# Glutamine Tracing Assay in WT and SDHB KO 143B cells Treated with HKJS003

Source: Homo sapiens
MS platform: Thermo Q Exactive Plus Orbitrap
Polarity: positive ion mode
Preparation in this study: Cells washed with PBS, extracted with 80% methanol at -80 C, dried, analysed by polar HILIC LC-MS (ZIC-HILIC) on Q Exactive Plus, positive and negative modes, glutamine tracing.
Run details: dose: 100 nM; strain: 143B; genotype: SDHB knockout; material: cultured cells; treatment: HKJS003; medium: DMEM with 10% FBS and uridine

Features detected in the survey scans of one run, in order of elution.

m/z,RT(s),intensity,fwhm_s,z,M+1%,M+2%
132.096,318,5.3e5,13,-,-,-
148.097,318,4.4e5,13,-,-,-
136.076,318,2.0e5,16,-,-,-
203.103,318,1.3e5,21,-,-,-
329.142,318,8.4e4,21,-,-,-
156.102,318,4.8e4,22,-,-,-
103.087,318,4.7e4,20,-,-,-
298.115,318,4.0e4,7,-,-,-
192.066,320,5.0e5,13,1,16,-
746.606,320,1.4e5,27,-,-,-
146.060,320,8.8e4,17,-,-,-
198.007,320,8.4e4,43,-,-,-
253.056,320,6.2e4,9,-,-,-
267.135,320,5.9e4,13,-,-,-
236.149,320,5.0e4,14,-,-,-
744.589,320,4.2e4,10,-,-,-
387.154,320,3.8e4,16,-,-,-
174.055,320,3.2e4,13,-,-,-
94.066,321,2.8e5,14,-,-,-
132.092,321,2.5e5,11,-,-,-
126.066,321,1.2e5,34,-,-,-
231.074,321,9.2e4,11,-,-,-
159.113,321,8.4e4,56,-,-,-
174.076,321,6.5e4,20,-,-,-
319.055,321,6.5e4,20,-,-,-
272.070,321,6.0e4,11,-,-,-
246.145,321,5.9e4,14,-,-,-
388.254,321,5.3e4,26,-,-,-
258.109,321,4.9e4,14,-,-,-
774.636,321,4.4e4,23,-,-,-
142.948,321,4.1e4,36,-,-,-
135.106,321,4.1e4,10,-,-,-
170.129,321,4.0e4,19,-,-,-
79.022,323,4.4e5,54,-,-,-
72.081,323,4.1e5,9,-,-,-
132.094,323,3.8e5,10,-,-,-
144.102,323,3.3e5,17,-,-,-
154.084,323,2.1e5,16,-,-,-
132.116,323,1.9e5,16,-,-,-
132.090,323,1.7e5,10,-,-,-
132.053,323,1.6e5,11,-,-,-
183.113,323,1.6e5,16,-,-,-
175.087,323,1.4e5,19,-,-,-
127.123,323,1.1e5,16,-,-,-
475.321,323,9.2e4,50,-,-,-
261.043,323,6.9e4,16,-,-,-
237.196,323,5.9e4,33,-,-,-
129.066,323,5.1e4,27,-,-,-
365.207,323,4.8e4,34,-,-,-
217.092,323,4.5e4,23,-,-,-
75.032,323,4.2e4,13,-,-,-
157.061,323,4.1e4,14,-,-,-
294.181,323,4.0e4,10,-,-,-
459.326,323,3.8e4,14,-,-,-
203.082,324,5.0e5,16,1,13,-
132.109,324,4.4e5,16,-,-,-
786.600,324,1.5e5,43,-,-,-
210.079,324,1.3e5,36,-,-,-
326.193,324,1.0e5,14,-,-,-
341.098,324,9.2e4,14,-,-,-
148.994,324,7.8e4,16,-,-,-
150.055,324,6.9e4,39,-,-,-
348.174,324,6.9e4,13,-,-,-
163.087,324,5.2e4,6,-,-,-
128.082,324,4.4e4,10,-,-,-
263.082,324,4.4e4,27,-,-,-
342.095,324,4.1e4,10,-,-,-
105.063,324,3.4e4,29,-,-,-
132.087,326,1.6e5,11,-,-,-
319.116,326,1.3e5,13,-,-,-
236.124,326,1.2e5,33,-,-,-
133.094,326,1.1e5,19,-,-,-
177.063,326,7.2e4,29,-,-,-
388.342,326,6.5e4,44,-,-,-
135.110,326,6.2e4,19,-,-,-
758.570,326,5.6e4,19,-,-,-
139.988,326,5.5e4,20,-,-,-
169.134,326,5.0e4,27,-,-,-
121.040,326,4.9e4,34,-,-,-
81.018,326,4.3e4,14,-,-,-
180.102,326,4.1e4,36,-,-,-
181.122,326,3.4e4,17,-,-,-
95.061,327,4.4e5,308,-,-,-
107.967,327,2.1e5,16,-,-,-
335.106,327,1.6e5,21,-,-,-
253.156,327,1.5e5,21,-,-,-
416.260,327,1.1e5,14,-,-,-
150.078,327,7.4e4,16,-,-,-
240.142,327,5.5e4,11,-,-,-
208.133,327,5.1e4,23,-,-,-
380.337,327,4.8e4,10,-,-,-
317.148,327,4.7e4,11,-,-,-
190.032,327,4.3e4,11,-,-,-
192.040,327,3.9e4,14,-,-,-
429.197,327,2.7e4,11,-,-,-
176.066,328,6.0e5,29,1,9,-
101.108,328,5.8e5,40,1,9,-
760.585,328,2.7e5,39,-,-,-
253.130,328,9.9e4,20,-,-,-
262.111,328,8.8e4,14,-,-,-
245.150,328,8.0e4,21,-,-,-
91.053,328,7.4e4,16,-,-,-
385.178,328,6.9e4,17,-,-,-
132.074,328,6.7e4,17,-,-,-
147.078,328,5.4e4,43,-,-,-
94.046,328,5.1e4,24,-,-,-
718.574,328,5.0e4,30,-,-,-
622.410,328,4.7e4,16,-,-,-
720.590,328,4.7e4,16,-,-,-
150.066,330,2.9e5,7,-,-,-
194.085,330,2.3e5,39,-,-,-
120.084,330,4.5e4,10,-,-,-
217.118,330,3.9e4,7,-,-,-
130.123,330,3.6e4,10,-,-,-
167.093,331,6.1e5,14,-,-,-
152.057,331,4.8e5,9,-,-,-
158.081,331,1.1e5,17,-,-,-
105.074,331,7.1e4,43,-,-,-
88.058,331,5.9e4,13,-,-,-
101.116,331,5.5e4,11,-,-,-
171.138,331,4.5e4,9,-,-,-
162.079,331,3.9e4,9,-,-,-
355.050,331,3.5e4,7,-,-,-
121.081,333,4.3e5,14,1,9,-
208.098,333,3.4e5,20,-,-,-
271.166,333,2.8e5,13,-,-,-
167.087,333,2.6e5,14,-,-,-
85.029,333,1.7e5,6,-,-,-
162.076,333,1.7e5,14,-,-,-
98.061,333,5.6e4,34,-,-,-
134.063,333,5.6e4,10,-,-,-
128.954,333,5.5e4,6,-,-,-
263.133,333,5.5e4,39,-,-,-
200.165,333,4.9e4,16,-,-,-
107.066,333,3.8e4,10,-,-,-
551.632,333,3.8e4,9,-,-,-
270.072,334,4.1e5,16,-,-,-
219.098,334,4.0e5,19,-,-,-
247.087,334,3.0e5,16,-,-,-
225.111,334,1.6e5,14,-,-,-
154.087,334,1.5e5,43,-,-,-
202.119,334,8.2e4,17,-,-,-
416.373,334,7.2e4,11,-,-,-
124.041,334,6.2e4,29,-,-,-
179.087,334,6.2e4,10,-,-,-
108.081,334,4.2e4,7,-,-,-
473.305,334,2.9e4,11,-,-,-
208.085,336,6.3e5,19,-,-,-
225.105,336,4.8e5,19,-,-,-
290.086,336,3.5e5,19,-,-,-
76.076,336,3.1e5,16,-,-,-
177.090,336,2.4e5,21,-,-,-
241.079,336,2.3e5,20,-,-,-
204.113,336,2.0e5,10,-,-,-
198.087,336,1.5e5,17,-,-,-
268.104,336,1.5e5,20,-,-,-
135.067,336,1.3e5,17,-,-,-
169.097,336,1.1e5,13,-,-,-
135.061,336,1.1e5,37,-,-,-
212.054,336,9.9e4,14,-,-,-
125.038,336,6.7e4,39,-,-,-
142.086,336,6.6e4,30,-,-,-
88.052,336,5.5e4,9,-,-,-
237.087,336,5.1e4,9,-,-,-
117.068,336,4.5e4,19,-,-,-
200.049,337,2.9e5,23,-,-,-
151.061,337,2.0e5,4,-,-,-
239.106,337,1.9e5,14,-,-,-
306.060,337,1.5e5,17,-,-,-
105.045,337,1.1e5,21,-,-,-
266.062,337,7.6e4,14,-,-,-
174.149,337,7.3e4,7,-,-,-
514.313,337,6.2e4,24,-,-,-
101.071,337,5.6e4,44,-,-,-
337.066,337,5.2e4,7,-,-,-
357.203,338,1.9e5,19,-,-,-
179.100,338,1.2e5,16,-,-,-
174.014,338,9.8e4,13,-,-,-
261.088,338,7.9e4,13,-,-,-
286.238,338,7.0e4,21,-,-,-
163.073,338,6.2e4,19,-,-,-
257.053,338,6.1e4,16,-,-,-
144.065,338,5.8e4,14,-,-,-
180.028,340,2.7e5,17,-,-,-
293.064,340,2.2e5,14,-,-,-
370.234,340,1.6e5,33,-,-,-
193.095,340,1.4e5,44,-,-,-
110.097,340,8.1e4,13,-,-,-
247.093,340,8.1e4,16,-,-,-
142.123,340,7.8e4,42,-,-,-
205.121,340,7.2e4,13,-,-,-
178.119,340,7.1e4,23,-,-,-
220.118,341,6.2e5,6,-,-,-
139.040,341,2.3e5,13,-,-,-
269.088,341,1.3e5,19,-,-,-
142.069,341,1.2e5,19,-,-,-
147.169,341,1.1e5,7,-,-,-
82.066,341,1.0e5,14,-,-,-
271.072,341,1.0e5,9,-,-,-
277.199,341,8.7e4,49,-,-,-
